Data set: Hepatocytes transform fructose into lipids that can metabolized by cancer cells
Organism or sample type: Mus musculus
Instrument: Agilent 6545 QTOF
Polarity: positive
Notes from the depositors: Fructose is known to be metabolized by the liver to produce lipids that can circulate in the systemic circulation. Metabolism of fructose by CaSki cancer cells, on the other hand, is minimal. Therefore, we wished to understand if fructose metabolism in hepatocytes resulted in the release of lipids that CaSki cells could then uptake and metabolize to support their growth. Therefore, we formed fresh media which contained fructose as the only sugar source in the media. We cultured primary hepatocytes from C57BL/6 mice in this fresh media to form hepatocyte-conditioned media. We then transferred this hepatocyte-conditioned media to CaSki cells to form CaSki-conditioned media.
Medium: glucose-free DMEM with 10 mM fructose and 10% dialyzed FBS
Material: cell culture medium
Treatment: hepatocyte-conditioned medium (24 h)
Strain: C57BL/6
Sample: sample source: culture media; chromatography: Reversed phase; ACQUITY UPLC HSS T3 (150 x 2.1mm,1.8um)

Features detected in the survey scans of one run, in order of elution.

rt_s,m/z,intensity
1222,159.0,3.5e2
1223,440.4,2.6e2
1224,660.5,5.7e2
1229,748.5,3.4e2
1229,716.4,3.0e2
1231,288.9,5.1e2
1231,744.5,4.0e2
1232,792.6,2.8e2
1235,666.6,3.8e2
1235,687.5,3.7e2
1236,242.9,4.2e2
1238,304.3,3.4e2
1238,635.5,2.4e2
1238,936.6,3.1e2
1240,440.4,3.0e2
1240,802.6,4.7e2
1241,748.5,4.1e2
1241,716.4,3.2e2
1242,685.4,3.0e2
1242,159.0,3.5e2
1245,216.9,4.5e2
1246,304.3,3.2e2
1247,284.3,2.8e2
1247,700.4,2.7e2
1249,242.9,3.5e2
1250,670.6,4.4e2
1252,644.6,4.5e2
1253,892.5,3.8e2
1254,768.7,2.7e2
1256,624.6,3.9e2
1256,748.5,3.3e2
1257,284.3,2.8e2
1259,576.5,4.0e2
1259,159.0,3.7e2
1259,440.4,2.8e2
1262,663.5,2.8e2
1262,864.5,3.3e2
1263,728.5,5.0e2
1264,288.9,4.3e2
1265,743.5,2.9e2
1266,722.5,5.7e2
1267,744.5,3.7e2
1267,220.9,3.0e2
1268,706.5,4.8e2
1268,440.4,4.0e2
1268,723.5,3.5e2
1268,672.4,3.1e2
1268,820.6,3.4e2
1268,304.3,2.4e2
1270,716.4,3.9e2
1272,663.5,3.0e2
1274,728.6,5.4e2
1275,766.5,4.0e2
1275,752.6,3.1e2
1276,484.4,5.3e2
1276,748.5,3.2e2
1277,369.4,5.1e2
1277,700.4,2.8e2
1278,284.3,3.0e2
1278,766.7,5.0e2
1278,220.9,4.2e2
1278,821.6,3.4e2
1279,701.5,5.0e2
1280,719.5,2.8e2
1280,864.5,2.8e2
1280,768.7,5.2e2
1281,820.6,5.4e2
1281,766.7,4.8e2
1281,698.6,4.3e2
1281,765.6,5.6e2
1283,820.6,5.2e2
1285,820.6,4.5e2
1286,642.6,3.9e2
1286,440.4,3.3e2
1287,284.3,2.9e2
1289,672.4,3.5e2
1289,716.4,3.0e2
1290,936.6,3.3e2
1294,284.3,3.3e2
1297,672.6,4.0e2
1298,216.9,4.8e2
1299,672.5,4.4e2
1299,936.6,2.9e2
1299,288.9,4.0e2
1299,744.5,2.7e2
1300,284.3,3.2e2
1301,304.3,2.7e2
1305,304.3,3.4e2
1306,748.5,3.6e2
1310,220.9,4.3e2
1312,783.6,4.2e2
1315,716.4,3.6e2
1318,216.9,3.8e2
1319,284.3,3.8e2
1320,748.5,3.8e2
1321,383.3,4.7e2
1322,440.4,3.3e2
1329,304.3,3.9e2
1329,216.9,3.4e2
1329,440.4,3.3e2
1329,716.4,3.9e2
1329,220.9,2.9e2
1330,792.6,2.9e2
1331,738.7,4.1e2
1332,659.5,5.0e2
1335,892.5,3.8e2
1335,217.0,3.2e2
1336,849.5,2.9e2
1336,748.5,4.0e2
1337,773.6,4.5e2
1338,284.3,4.3e2
1340,774.6,2.9e2
1341,288.9,4.2e2
1344,440.4,3.1e2
1349,440.4,3.0e2
1351,663.6,4.7e2
1351,501.4,2.4e2
1352,295.2,4.4e2
1352,716.4,4.2e2
1352,515.4,2.7e2
1356,792.6,2.9e2
1360,724.7,3.1e2
1361,384.3,5.7e2
1361,936.6,4.4e2
1361,288.9,3.2e2
1366,501.4,4.0e2
1367,297.2,3.9e2
1368,279.2,4.3e2
1368,663.5,3.0e2
1368,936.6,2.7e2
1369,369.4,4.3e2
1369,288.9,3.4e2
1373,225.2,4.3e2
1374,1054.3,5.1e2
1374,693.6,4.2e2
1374,482.4,2.5e2
1376,812.6,3.9e2
1377,672.4,3.0e2
1378,700.4,3.5e2
1380,792.6,3.3e2
1380,936.6,3.3e2
1381,487.4,2.4e2
1381,367.3,3.7e2
1382,792.7,3.6e2
1385,780.7,4.6e2
1386,785.7,3.3e2
1389,919.8,3.2e2
1389,925.7,5.6e2
1390,1130.3,5.3e2
1390,515.4,4.8e2
1390,748.5,3.8e2
1390,1128.3,4.8e2
1390,918.7,3.6e2
1390,908.6,2.3e2
1391,766.7,3.6e2
1392,806.7,3.3e2
1392,687.6,4.7e2
1392,768.7,3.3e2
1393,700.5,5.3e2
1393,792.6,3.1e2
1396,700.6,4.2e2
1396,770.7,4.2e2
1398,799.7,4.6e2
1399,908.6,3.6e2
1399,672.4,3.3e2
1399,227.0,2.5e2
1399,896.8,5.8e2
1399,864.8,4.8e2
1399,478.4,3.2e2
1400,901.7,4.0e2
1401,890.8,4.3e2
1401,744.5,2.9e2
1402,792.6,3.0e2
1402,788.5,2.6e2
1402,865.8,2.4e2
1403,825.7,5.6e2
1403,371.2,2.9e2
1404,1229.3,4.3e2
1404,851.7,4.3e2
1404,782.7,4.4e2
1405,1203.3,4.9e2
1405,916.8,3.3e2
1405,1202.3,2.7e2
1406,936.6,3.6e2
1406,877.7,4.4e2
1407,836.6,2.8e2
1408,809.7,4.5e2
1408,896.8,4.1e2
1408,898.8,4.0e2
1409,529.4,3.4e2
1409,927.7,3.2e2
1410,922.8,5.8e2
1410,878.8,3.6e2
1410,211.2,3.4e2
1410,813.7,4.5e2
1411,672.4,3.6e2
1411,700.4,3.1e2
1413,834.8,5.7e2
1413,528.6,4.3e2
1414,839.7,3.0e2
